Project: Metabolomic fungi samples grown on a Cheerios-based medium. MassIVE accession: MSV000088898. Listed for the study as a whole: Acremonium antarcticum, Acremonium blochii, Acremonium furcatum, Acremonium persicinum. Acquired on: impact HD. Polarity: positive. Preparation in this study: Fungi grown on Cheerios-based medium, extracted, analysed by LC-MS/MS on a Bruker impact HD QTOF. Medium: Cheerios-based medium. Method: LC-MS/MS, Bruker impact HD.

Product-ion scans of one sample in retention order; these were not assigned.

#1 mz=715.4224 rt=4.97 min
**intense [20-100%]** 227.1538 / 253.1702 / 489.2757
**moderate [5-20%]** 236.1440 / 251.0916 / 472.2498 / 228.1568 / 445.2556 / 233.0813 / 697.3461 / 490.2784 / 679.3406 / 419.2397 / 254.1736 / 158.0827 / 698.3522 / 210.1267 / 527.2537 / 435.2296 / 245.1188 / 224.1415 / 204.1026 / 207.1012 / 311.1406 / 473.2539
**faint [0-5%]** 701.2743 / 359.1214 / 680.3456

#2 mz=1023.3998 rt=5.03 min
**intense [20-100%]** 577.2415 / 251.0916 / 578.2451 / 519.1986 / 285.1094
**moderate [5-20%]** 520.2028 / 579.2451 / 315.1211 / 467.2396 / 233.0780 / 204.1011 / 252.0935
**faint [0-5%]** 521.2061 / 227.1530 / 545.2180 / 286.1100 / 273.0701 / 505.2716 / 533.2424 / 495.2326 / 468.2474 / 535.1981 / 565.2477 / 221.1190 / 1021.5121 / 451.2134 / 537.2493 / 452.2141

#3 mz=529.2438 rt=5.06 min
**intense [20-100%]** 233.0812 / 251.0918 / 283.0940 / 273.0734 / 404.1872
**moderate [5-20%]** 149.0959 / 392.1870 / 234.0844 / 177.0919 / 252.0974 / 193.0844 / 245.1177 / 285.1114 / 238.1207 / 273.1481 / 249.1132 / 527.2568 / 291.1600 / 405.1932 / 227.1512 / 203.0700 / 467.2494 / 255.0634 / 249.1497 / 204.1011 / 284.0982 / 267.1172 / 477.1895

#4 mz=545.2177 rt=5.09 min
**intense [20-100%]** 285.1097 / 283.0946 / 545.2154
**moderate [5-20%]** 286.1142 / 233.0802 / 177.0907 / 245.1168 / 203.0699 / 284.0978 / 311.1261 / 251.0918 / 135.0798 / 503.2397 / 259.1338 / 327.1572 / 501.2272 / 107.0851
**faint [0-5%]** 529.2209 / 287.1256 / 459.2516 / 246.1212 / 175.0749 / 205.0870 / 204.0744 / 149.0952 / 288.1319 / 309.1469 / 221.0797

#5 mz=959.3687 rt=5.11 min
**intense [20-100%]** 491.1797 / 204.1016 / 492.1823
**moderate [5-20%]** 473.1690 / 447.1893 / 205.1051 / 288.0839
**faint [0-5%]** 493.1843 / 474.1720 / 172.0751 / 448.1906 / 162.0909 / 302.0999 / 437.2446

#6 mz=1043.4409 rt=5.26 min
**intense [20-100%]** 545.2150 / 546.2192 / 547.2286 / 251.0909 / 285.1086 / 565.2420
**moderate [5-20%]** 263.1268 / 245.1167 / 548.2345 / 521.2154 / 273.0743 / 535.1925 / 204.1023 / 503.2416 / 567.2545 / 233.0816 / 566.2468 / 227.1571 / 577.2443
**faint [0-5%]** 252.0949 / 1040.5188 / 499.2469 / 477.2350 / 519.2366 / 369.1376 / 549.2281 / 1041.5212 / 527.2567

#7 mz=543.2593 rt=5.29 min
**intense [20-100%]** 340.3214 / 283.2632 / 341.3244 / 540.4264
**moderate [5-20%]** 123.1164 / 541.4306 / 203.0703 / 102.0910 / 177.0903 / 245.1171 / 284.2668 / 221.0811 / 263.1278 / 325.1798 / 366.3358
**faint [0-5%]** 342.3275 / 175.0755 / 135.0798 / 423.2171 / 233.0807 / 205.0860 / 195.0652 / 285.1106 / 81.0695 / 300.2903 / 107.0850 / 124.1199 / 217.1220

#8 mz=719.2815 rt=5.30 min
**intense [20-100%]** 251.0910 / 204.1018 / 436.1760 / 233.0804 / 454.1862
**moderate [5-20%]** 252.0943 / 455.1890 / 205.1035 / 437.1807 / 192.1031 / 701.2727
**faint [0-5%]** 719.2852 / 245.1176 / 699.2592 / 234.0835 / 227.1539 / 451.1865 / 177.0898 / 435.1674 / 420.1455 / 702.2753 / 216.1016 / 469.1950 / 207.1005 / 190.0853 / 418.1666 / 285.1104 / 525.1912

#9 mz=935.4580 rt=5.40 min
**intense [20-100%]** 204.1013 / 565.2416
**moderate [5-20%]** 547.2327 / 251.0921 / 545.2161 / 205.1058 / 548.2341 / 425.2049 / 581.2188 / 566.2430 / 233.0811 / 221.1160 / 395.2208 / 546.2209 / 245.1185
**faint [0-5%]** 579.2570 / 252.0938 / 426.2122 / 263.1275 / 162.0899 / 289.1068 / 503.2382 / 285.1074 / 177.0902 / 409.2196 / 227.1539 / 415.1989 / 223.0971

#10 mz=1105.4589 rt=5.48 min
**intense [20-100%]** 581.2184 / 582.2213
**moderate [5-20%]** 547.2313 / 579.2570 / 583.2202 / 537.2288 / 285.1091 / 493.2374
**faint [0-5%]** 548.2350 / 580.2612 / 317.1360 / 538.2325 / 319.0980 / 563.2078 / 275.1069

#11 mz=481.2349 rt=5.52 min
**intense [20-100%]** 204.1017 / 172.0754 / 190.0860 / 162.0910 / 205.1072
**moderate [5-20%]** 173.0820 / 176.1063 / 145.0641 / 144.0803 / 147.0671 / 189.0794
**faint [0-5%]** 161.0823 / 158.0959 / 245.1264 / 174.0894 / 159.0796 / 191.0894 / 219.1118 / 134.0594 / 163.0934 / 233.0789 / 177.1095 / 186.0911 / 206.1117 / 177.0906 / 160.0765 / 131.0840

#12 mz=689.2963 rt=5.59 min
**intense [20-100%]** 451.2121 / 251.0914 / 233.0807 / 189.0910 / 452.2155 / 289.1069
**moderate [5-20%]** 405.2067 / 269.1175 / 179.1064 / 177.0907 / 315.1229 / 161.0957 / 217.1227 / 333.1329 / 231.1375 / 205.0863 / 252.0949 / 423.2168 / 163.1114 / 243.1014 / 261.1125 / 453.2187 / 204.1013 / 190.0949 / 234.0846 / 135.0799 / 221.0814 / 377.2117

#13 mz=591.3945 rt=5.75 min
**intense [20-100%]** 591.3944
**faint [0-5%]** 388.2469 / 232.1328 / 561.3519 / 589.3760

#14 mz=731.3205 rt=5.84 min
**intense [20-100%]** 448.2124 / 449.2162
**moderate [5-20%]** 340.1179 / 451.2119 / 272.1281 / 420.2162 / 231.1248 / 275.1280 / 177.0901 / 232.1321 / 233.1172 / 430.2021 / 230.1174 / 450.2182 / 204.1013 / 469.2213
**faint [0-5%]** 495.2136 / 245.1177 / 452.2135 / 358.1283 / 341.1224 / 467.2312 / 216.1018 / 421.2196 / 207.0998 / 203.0705 / 273.1286 / 251.0909

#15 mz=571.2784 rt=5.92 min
**intense [20-100%]** 204.1006 / 233.0812 / 251.0912 / 172.0744 / 123.0395 / 181.0842 / 205.1078 / 190.0862 / 137.0580 / 209.0792
**moderate [5-20%]** 177.0913 / 221.1148 / 333.1613 / 195.0991 / 189.0892 / 203.0689 / 179.1078 / 197.0790 / 223.0948 / 255.1211 / 123.0812 / 307.1399 / 239.0894 / 325.1639 / 211.0915 / 267.1183 / 251.1252 / 252.0957

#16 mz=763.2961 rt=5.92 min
**intense [20-100%]** 251.0910 / 233.0808
**moderate [5-20%]** 252.0945 / 234.0834

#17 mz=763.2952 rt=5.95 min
**intense [20-100%]** 251.0910 / 233.0809
**moderate [5-20%]** 252.0942 / 234.0837
**faint [0-5%]** 395.2255 / 407.2404 / 253.0982

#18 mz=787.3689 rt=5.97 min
**intense [20-100%]** 273.0732 / 285.1104 / 261.1484 / 177.0908 / 251.0906 / 135.0795 / 203.0709 / 339.1598 / 245.1179 / 149.0952 / 297.1487
**moderate [5-20%]** 557.2542 / 233.0812 / 175.0759 / 271.1338 / 535.1931 / 539.2444 / 491.2085 / 515.2407 / 274.0768 / 488.2966 / 723.3517 / 334.1660 / 257.1183 / 316.1543 / 355.1154 / 297.1133 / 449.1597

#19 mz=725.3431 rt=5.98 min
**intense [20-100%]** 232.1331
**moderate [5-20%]** 233.1364 / 432.2176 / 169.1220
**faint [0-5%]** 123.1157 / 433.2222 / 476.2062 / 351.1773 / 458.1982 / 151.1110 / 149.0956 / 256.1318 / 127.1112 / 234.1388 / 135.0799 / 214.1236

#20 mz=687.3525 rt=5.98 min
**intense [20-100%]** 425.2325 / 275.1270 / 233.1159 / 251.0920 / 245.1159 / 207.1008 / 233.0807 / 426.2374 / 204.1009 / 203.0707
**moderate [5-20%]** 276.1288 / 177.0913 / 123.0416 / 219.1354 / 354.2711 / 209.0781 / 137.0586 / 221.0816 / 181.0871 / 246.1194 / 211.1493 / 193.1221 / 210.1486 / 234.1208 / 687.3522 / 311.1465 / 151.1103 / 269.1291

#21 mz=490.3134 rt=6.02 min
**intense [20-100%]** 490.3153 / 488.2968
**moderate [5-20%]** 487.3633 / 434.2520 / 488.3668 / 123.0427 / 233.0796 / 209.0792 / 137.0586 / 123.0797
**faint [0-5%]** 183.0634 / 241.0869 / 255.1212 / 193.0805 / 197.0780 / 431.3539 / 165.0541 / 223.0932 / 251.0914 / 311.2939 / 99.0436 / 251.1236 / 207.0979 / 179.1051 / 435.2505 / 261.1096 / 297.1239 / 169.0860

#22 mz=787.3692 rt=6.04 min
**intense [20-100%]** 316.1552 / 334.1657 / 598.2665
**moderate [5-20%]** 317.1579 / 251.0913 / 140.0699 / 335.1684 / 273.0744 / 233.0811 / 177.0905 / 599.2700
**faint [0-5%]** 245.1167 / 285.1101 / 298.1447 / 203.0702 / 219.1360 / 137.0567 / 205.0863 / 204.1030 / 535.1963 / 257.1156 / 318.1374 / 336.1525 / 197.0788 / 135.0800 / 149.0947 / 288.1619 / 209.0789

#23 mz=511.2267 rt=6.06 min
**intense [20-100%]** 219.1126 / 277.0888 / 149.0959 / 189.0914 / 204.1016
**moderate [5-20%]** 509.1615 / 220.1152 / 233.0811 / 172.0756 / 276.0925 / 177.0907 / 278.0904 / 135.0796 / 509.3044 / 259.0986 / 251.0922 / 162.0916 / 205.1054 / 163.1108 / 508.2977 / 190.0888 / 107.0841 / 457.1661 / 181.0829 / 123.0419 / 203.0693 / 475.1819 / 197.0792

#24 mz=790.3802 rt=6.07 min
**intense [20-100%]** 316.1540 / 334.1655 / 251.0917 / 598.2657
**moderate [5-20%]** 335.1675 / 140.0703 / 317.1574 / 233.0815 / 177.0895 / 123.0416 / 203.0706 / 204.1030 / 519.2022 / 599.2690 / 421.2583 / 245.1184 / 504.3258 / 197.0744 / 257.1166 / 149.0956 / 787.4769 / 252.0962 / 181.0834 / 325.1588 / 788.4712 / 97.0646
**faint [0-5%]** 507.2949 / 298.1446

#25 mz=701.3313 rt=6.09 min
**intense [20-100%]** 395.2225 / 289.1075 / 243.1017 / 396.2253
**moderate [5-20%]** 177.0908 / 217.1217 / 175.1117 / 149.0952 / 465.2280 / 219.1381 / 177.1269 / 204.1017 / 367.2251 / 290.1113 / 245.1165 / 507.2394 / 261.1129 / 265.1794 / 135.0807 / 205.1085 / 209.1891 / 230.1177 / 393.2053 / 287.1285 / 327.1601 / 377.2113 / 203.0694
**faint [0-5%]** 259.1321

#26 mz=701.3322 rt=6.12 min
**intense [20-100%]** 441.1908 / 395.2225 / 289.1061 / 219.1015 / 245.1179 / 204.1016 / 177.0901 / 243.0999 / 265.1794 / 149.0948 / 396.2257 / 209.1900 / 217.1225 / 207.1010
**moderate [5-20%]** 442.1947 / 465.2271 / 219.1370 / 507.2389 / 177.1272 / 413.1972 / 283.1890 / 203.0677 / 135.0799 / 237.1847 / 699.3514 / 367.2272 / 327.1937 / 205.1086

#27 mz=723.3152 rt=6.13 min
**intense [20-100%]** 679.3229 / 723.3134 / 351.1769 / 635.3351 / 251.0903 / 285.1115 / 680.3279 / 233.0788 / 421.2557 / 463.1744 / 636.3389 / 204.1032 / 123.0423
**moderate [5-20%]** 181.0847 / 177.0898 / 352.1780 / 137.0566 / 661.3128 / 369.1909 / 195.0995 / 427.2748 / 418.2953 / 325.1640 / 329.1553 / 197.0805 / 681.3305 / 227.1533 / 721.3878

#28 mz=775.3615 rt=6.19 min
**intense [20-100%]** 230.1168 / 204.1018 / 251.0911 / 448.2104 / 231.1212 / 233.0791 / 205.1070
**moderate [5-20%]** 161.1046 / 539.2550 / 123.0420 / 137.0578 / 449.2122 / 223.0925 / 245.1188 / 184.0745 / 415.1924 / 255.1195 / 387.1965 / 272.1275 / 247.1446 / 195.1012 / 209.0778 / 399.1979 / 265.1204 / 369.1885 / 285.1082 / 181.0830 / 183.0618

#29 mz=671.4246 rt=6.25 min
**intense [20-100%]** 671.4250 / 407.2399 / 360.2142
**moderate [5-20%]** 361.2162 / 408.2450
**faint [0-5%]** 615.3627 / 123.0408 / 209.0782 / 204.1018 / 669.4032 / 251.0912 / 181.0829 / 409.2469 / 233.0828 / 223.0933 / 151.0732 / 237.1113 / 362.2207 / 137.0583 / 267.1221 / 197.0773 / 332.1836 / 329.1574 / 255.1204 / 219.1243 / 616.3636 / 193.0837 / 253.1046

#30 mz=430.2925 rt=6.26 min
**intense [20-100%]** 430.2933 / 318.1685
**faint [0-5%]** 319.1685 / 123.0400 / 427.3388 / 375.3220 / 120.0788 / 137.0567 / 202.1232 / 251.0916 / 181.0835 / 183.0636 / 428.3300 / 322.0883 / 223.0935 / 374.2309 / 123.1159 / 235.1286 / 109.0636 / 262.1039 / 255.1210 / 137.0982 / 95.0843 / 123.0799 / 233.0813 / 428.2361 / 113.0587 / 234.1189
